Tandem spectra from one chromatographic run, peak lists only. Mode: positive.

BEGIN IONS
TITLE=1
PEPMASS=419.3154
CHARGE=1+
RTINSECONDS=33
70.971 23
89.009 6
148.953 100
172.065 4
386.935 4
END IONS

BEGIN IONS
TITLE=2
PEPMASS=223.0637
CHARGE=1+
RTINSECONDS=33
80.975 6
94.988 5
96.937 5
109.075 7
131.100 5
135.005 5
148.905 100
163.093 6
177.024 9
187.066 5
END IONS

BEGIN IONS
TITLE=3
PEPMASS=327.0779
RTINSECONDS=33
94.882 7
98.923 70
134.118 5
153.065 13
215.113 6
228.103 8
229.011 8
232.989 45
251.038 15
327.080 100
END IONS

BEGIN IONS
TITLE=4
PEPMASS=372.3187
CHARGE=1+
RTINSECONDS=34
91.112 39
92.055 21
101.043 56
111.023 31
121.136 21
129.025 54
129.996 31
147.039 40
284.935 38
286.094 100
END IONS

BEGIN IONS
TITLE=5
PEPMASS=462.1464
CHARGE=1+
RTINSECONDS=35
72.997 10
148.894 17
166.989 9
222.971 4
224.980 13
324.957 5
341.019 39
358.841 100
359.709 4
429.137 5
END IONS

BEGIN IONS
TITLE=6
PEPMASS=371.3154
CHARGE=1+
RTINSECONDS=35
71.096 21
72.971 19
91.095 52
100.942 51
110.969 79
129.027 89
147.014 64
268.901 14
280.883 14
284.953 100
END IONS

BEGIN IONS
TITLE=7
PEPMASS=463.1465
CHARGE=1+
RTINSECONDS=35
91.088 26
148.877 17
149.958 10
166.951 13
225.029 12
225.991 7
341.021 25
341.955 55
359.051 53
359.925 100
END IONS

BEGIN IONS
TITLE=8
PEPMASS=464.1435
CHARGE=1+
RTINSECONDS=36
72.898 7
90.966 10
148.968 16
150.877 7
223.062 8
341.097 12
343.029 47
359.021 21
359.974 22
360.897 100
END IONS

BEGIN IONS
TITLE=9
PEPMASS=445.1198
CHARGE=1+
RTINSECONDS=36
72.891 14
90.956 27
149.120 21
166.936 21
225.014 13
324.955 17
341.030 22
358.804 100
359.437 5
373.169 5
END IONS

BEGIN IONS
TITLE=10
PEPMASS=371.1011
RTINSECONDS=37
71.039 17
72.947 46
90.999 69
101.024 54
111.031 51
128.933 73
146.933 47
268.939 15
285.086 100
298.873 15
END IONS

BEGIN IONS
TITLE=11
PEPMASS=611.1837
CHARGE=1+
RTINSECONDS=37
149.021 20
221.013 39
222.017 35
239.129 38
285.128 41
286.045 78
298.991 50
299.937 53
355.006 41
356.064 100
END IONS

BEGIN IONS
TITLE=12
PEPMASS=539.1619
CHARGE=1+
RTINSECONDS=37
149.048 42
283.088 60
283.924 34
299.172 56
299.977 64
300.937 100
302.011 68
328.134 24
346.181 33
417.102 29
END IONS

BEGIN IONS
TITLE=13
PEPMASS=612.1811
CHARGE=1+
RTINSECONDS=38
167.085 29
284.878 73
285.933 21
286.929 38
296.091 27
298.826 100
301.019 22
355.039 25
355.979 28
357.075 46
END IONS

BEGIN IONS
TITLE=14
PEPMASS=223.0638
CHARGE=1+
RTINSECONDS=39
82.882 5
92.946 6
121.029 13
135.141 7
148.170 4
148.905 100
156.973 4
163.047 6
176.996 7
187.120 5
END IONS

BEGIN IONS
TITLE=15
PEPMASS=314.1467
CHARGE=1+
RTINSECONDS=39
57.020 3
70.956 3
91.027 100
91.908 77
134.858 4
148.836 37
149.898 38
163.023 5
226.005 4
279.113 3
END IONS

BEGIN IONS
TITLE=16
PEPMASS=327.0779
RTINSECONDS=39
98.907 100
130.876 6
153.094 36
158.921 7
214.877 12
216.980 6
229.008 18
232.980 57
250.991 66
309.034 9
END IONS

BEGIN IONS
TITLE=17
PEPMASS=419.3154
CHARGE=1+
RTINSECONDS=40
56.846 14
70.931 46
85.163 11
148.916 100
163.184 5
END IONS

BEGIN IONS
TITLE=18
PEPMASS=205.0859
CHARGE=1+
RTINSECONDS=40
70.949 21
107.001 38
121.024 86
131.156 29
135.070 31
144.127 25
145.068 74
148.996 100
158.981 24
186.956 39
END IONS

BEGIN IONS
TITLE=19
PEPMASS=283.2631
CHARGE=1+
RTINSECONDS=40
93.043 64
94.998 48
97.070 100
98.027 43
109.061 73
121.133 54
122.999 47
160.977 51
176.971 49
185.065 52
END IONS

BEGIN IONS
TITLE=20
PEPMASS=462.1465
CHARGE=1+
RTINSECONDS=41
73.007 8
90.975 16
149.007 23
166.874 13
223.003 6
225.079 10
324.970 8
340.999 52
358.929 100
428.989 5
END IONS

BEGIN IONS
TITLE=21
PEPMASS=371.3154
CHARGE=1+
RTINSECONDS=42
56.949 17
71.010 9
90.959 30
100.882 47
111.042 62
129.012 87
146.819 39
268.815 7
284.959 100
298.777 9
END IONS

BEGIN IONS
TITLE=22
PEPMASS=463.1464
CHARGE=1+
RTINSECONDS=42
90.968 13
148.890 17
167.048 7
167.879 7
224.824 10
225.979 7
340.992 18
341.873 36
358.786 33
359.843 100
END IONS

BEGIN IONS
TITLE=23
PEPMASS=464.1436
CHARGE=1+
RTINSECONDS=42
73.024 14
91.035 10
148.973 14
224.908 11
326.948 11
341.005 11
342.997 37
358.842 19
359.755 13
360.900 100
END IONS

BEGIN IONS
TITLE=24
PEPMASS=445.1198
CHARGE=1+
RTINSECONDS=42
72.963 23
91.008 30
148.817 33
166.805 36
222.987 19
225.012 27
324.962 31
341.022 66
358.859 100
371.936 14
END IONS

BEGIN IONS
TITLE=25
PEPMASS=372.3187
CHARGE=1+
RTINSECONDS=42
73.036 42
100.989 95
110.965 64
128.962 100
130.073 45
147.056 13
208.924 15
242.967 25
284.950 38
285.933 86
END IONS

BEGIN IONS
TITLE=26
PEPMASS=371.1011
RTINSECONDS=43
56.898 9
72.915 34
82.961 9
90.956 68
100.966 33
110.938 58
128.940 72
146.995 34
284.861 100
299.190 13
END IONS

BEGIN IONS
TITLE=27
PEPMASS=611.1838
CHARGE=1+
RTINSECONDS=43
91.010 32
149.059 13
221.148 33
280.895 22
284.971 87
286.017 28
298.987 28
355.048 47
355.992 100
401.038 12
END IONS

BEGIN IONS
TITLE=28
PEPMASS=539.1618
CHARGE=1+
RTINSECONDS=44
280.994 40
282.001 74
283.081 47
283.970 56
299.013 72
299.968 74
301.012 86
301.990 100
347.675 49
417.879 44
END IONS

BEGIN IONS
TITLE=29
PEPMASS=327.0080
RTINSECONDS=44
82.961 10
104.966 16
152.012 11
153.030 32
156.958 11
181.177 9
228.169 12
229.019 12
232.827 100
251.024 39
END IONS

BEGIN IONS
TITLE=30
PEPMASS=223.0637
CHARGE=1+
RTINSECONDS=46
106.886 6
120.928 9
122.943 5
130.847 4
133.080 4
148.955 100
158.941 4
176.972 5
195.058 5
209.018 12
END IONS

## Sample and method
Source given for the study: grassland soil
MS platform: Orbitrap Fusion
Study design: Water extract of grassland soil from a prairie biological station was analysed by LC-MS as a tutorial dataset.
Preparation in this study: Soil extracted with water; analysed by LC-MS on an Orbitrap Fusion.
Method: Orbitrap Fusion
Extract: water
Material: soil
Setting: prairie grassland
Project: Konza Prairie soil LCMS analysis
